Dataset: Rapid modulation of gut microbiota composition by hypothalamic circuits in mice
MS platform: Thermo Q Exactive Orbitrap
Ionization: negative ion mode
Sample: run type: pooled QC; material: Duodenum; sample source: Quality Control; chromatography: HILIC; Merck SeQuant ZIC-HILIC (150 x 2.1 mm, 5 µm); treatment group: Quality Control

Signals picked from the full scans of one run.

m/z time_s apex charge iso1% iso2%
207.052 156 4.4e5 - - -
529.283 156 4.3e5 1 34 -
492.242 156 4.3e5 1 29 -
105.020 156 3.5e5 - - -
128.019 156 3.4e5 - - -
83.026 156 3.4e5 - - -
84.010 156 3.3e5 - - -
408.134 156 3.1e5 - - -
440.212 156 3.0e5 - - -
245.984 156 2.9e5 - - -
285.007 156 2.7e5 - - -
181.019 156 2.7e5 - - -
386.164 156 2.5e5 - - -
259.022 156 2.5e5 - - -
501.288 156 2.5e5 - - -
368.118 156 2.5e5 - - -
145.063 156 2.3e5 - - -
103.005 156 2.2e5 - - -
403.198 156 1.9e5 - - -
304.122 156 1.9e5 - - -
278.107 156 1.8e5 - - -
139.005 156 1.7e5 - - -
221.031 156 1.7e5 - - -
348.149 156 1.7e5 - - -
102.021 156 1.7e5 - - -
441.214 156 1.6e5 - - -
84.944 156 1.5e5 - - -
318.102 156 1.4e5 - - -
767.492 156 1.3e5 - - -
325.185 156 1.3e5 - - -
124.016 156 1.2e5 - - -
661.360 156 1.2e5 - - -
410.168 156 1.1e5 - - -
174.024 156 1.0e5 - - -
177.024 156 1.0e5 - - -
114.021 156 9.5e4 - - -
69.009 156 9.4e4 - - -
156.006 156 8.0e4 - - -
509.239 156 8.0e4 - - -
126.021 156 7.8e4 - - -
137.026 156 6.8e4 - - -
386.192 156 6.0e4 - - -
453.286 156 5.9e4 - - -
223.050 159 9.6e5 - - -
223.065 159 9.3e5 - - -
190.019 159 9.2e5 - - -
290.107 159 8.3e5 - - -
168.068 159 8.1e5 - - -
193.051 159 5.7e5 - - -
352.122 159 5.5e5 1 28 -
250.068 159 4.7e5 - - -
390.160 159 4.6e5 - - -
206.997 159 4.2e5 - - -
510.290 159 3.7e5 - - -
254.015 159 3.5e5 1 15 -
202.073 159 3.2e5 - - -
320.117 159 3.1e5 - - -
647.345 159 2.9e5 1 42 -
225.046 159 2.7e5 - - -
727.530 159 2.5e5 1 52 -
137.047 159 2.2e5 - - -
296.981 159 2.1e5 - - -
134.866 159 2.0e5 - - -
237.044 159 2.0e5 - - -
82.947 159 2.0e5 - - -
144.925 159 1.9e5 - - -
136.993 159 1.8e5 - - -
163.041 159 1.8e5 - - -
552.299 159 1.6e5 - - -
369.214 159 1.5e5 - - -
203.057 159 1.5e5 - - -
431.192 159 1.5e5 - - -
265.148 159 1.4e5 - - -
124.072 159 1.4e5 - - -
137.037 159 1.3e5 - - -
316.151 159 1.2e5 - - -
311.169 159 1.2e5 - - -
346.133 159 1.1e5 - - -
72.993 159 1.1e5 - - -
579.391 159 1.0e5 - - -
409.060 159 1.0e5 - - -
183.005 159 9.7e4 - - -
508.274 159 9.7e4 - - -
116.908 159 9.4e4 - - -
803.525 159 9.1e4 - - -
159.067 159 8.7e4 - - -
126.032 159 7.1e4 - - -
246.992 162 5.8e5 - - -
188.057 162 1.5e5 - - -
419.229 166 2.9e5 - - -
293.078 166 2.1e5 - - -
308.099 166 2.0e5 - - -
128.041 166 1.5e5 - - -
134.051 169 7.0e5 - - -
190.073 169 6.6e5 - - -
179.003 169 4.4e5 - - -
164.013 169 3.9e5 - - -
257.078 169 3.4e5 - - -
138.057 169 3.0e5 - - -
414.199 169 2.0e5 - - -
507.223 169 1.6e5 - - -
174.042 169 1.6e5 - - -
191.032 169 1.5e5 - - -
244.029 169 1.2e5 - - -
129.034 169 1.1e5 - - -
187.026 169 1.1e5 - - -
166.010 169 1.1e5 - - -
312.031 169 6.2e4 - - -
135.021 169 3.6e4 - - -
344.040 172 8.2e5 - - -
261.007 172 7.6e5 1 8 -
328.188 172 6.8e5 1 23 -
215.104 172 5.8e5 - - -
175.026 172 5.3e5 - - -
443.192 172 3.6e5 - - -
699.499 172 1.8e5 1 46 -
429.177 172 1.5e5 - - -
136.864 172 1.1e5 - - -
335.023 172 1.1e5 - - -
276.055 172 1.0e5 - - -
254.049 172 8.6e4 - - -
487.237 172 7.4e4 - - -
154.016 172 5.1e4 - - -
125.037 172 4.4e4 - - -
313.238 172 3.8e4 - - -
229.087 172 3.5e4 - - -
112.025 172 3.4e4 - - -
213.000 172 2.8e4 - - -
509.275 175 2.5e5 - - -
336.149 175 2.2e5 - - -
401.182 175 1.9e5 - - -
405.214 175 1.5e5 - - -
427.108 175 5.8e4 - - -
128.984 175 5.2e4 - - -
101.025 175 5.2e4 - - -
390.123 175 5.0e4 - - -
127.005 175 3.9e4 - - -
85.005 175 3.5e4 - - -
187.062 175 2.9e4 - - -
159.031 179 6.2e5 - - -
278.107 179 4.0e5 - - -
267.075 179 2.2e5 - - -
273.109 179 1.4e5 - - -
183.006 179 1.4e5 - - -
91.010 179 9.2e4 - - -
136.053 179 4.7e4 - - -
172.063 179 3.6e4 - - -
187.043 179 3.1e4 - - -
162.057 182 8.6e5 - - -
182.983 182 3.6e5 - - -
193.036 182 3.6e5 - - -
147.031 182 1.5e5 - - -
441.176 182 1.4e5 - - -
91.990 182 1.4e5 - - -
647.346 182 1.2e5 - - -
109.042 182 5.1e4 - - -
136.036 182 5.0e4 - - -
194.989 182 4.8e4 - - -
325.239 182 3.3e4 - - -
343.082 185 1.0e6 - - -
133.993 185 2.9e5 - - -
79.958 185 2.3e5 - - -
229.006 185 1.9e5 - - -
197.991 185 1.7e5 - - -
90.981 185 1.3e5 - - -
610.275 185 9.6e4 - - -
317.018 185 9.4e4 - - -
150.993 185 6.7e4 - - -
303.003 188 4.2e5 - - -
624.254 188 2.5e5 - - -
479.192 188 9.8e4 - - -
294.029 188 7.4e4 - - -
153.020 188 7.2e4 - - -
219.993 188 6.4e4 - - -
182.976 188 5.9e4 - - -
110.971 188 5.2e4 - - -
152.000 188 4.1e4 - - -
316.739 191 5.1e5 - - -
318.932 191 4.1e5 - - -
111.976 195 3.6e5 - - -
224.804 195 3.3e5 - - -
136.993 195 1.7e5 - - -
80.965 195 1.3e5 - - -
128.321 198 3.7e5 - - -
134.896 198 1.9e5 - - -
485.221 198 1.9e5 - - -
136.893 198 1.0e5 - - -
110.001 198 9.1e4 - - -
191.011 198 7.3e4 - - -
275.023 201 9.4e5 - - -
494.258 201 9.3e5 1 20 -
155.000 201 9.0e5 - - -
527.267 201 8.5e5 - - -
531.298 201 5.9e5 1 42 -
216.982 201 5.8e5 - - -
378.159 201 5.2e5 - - -
124.576 201 3.6e5 - - -
245.984 201 3.4e5 - - -
193.018 201 3.2e5 - - -
364.180 201 3.1e5 - - -
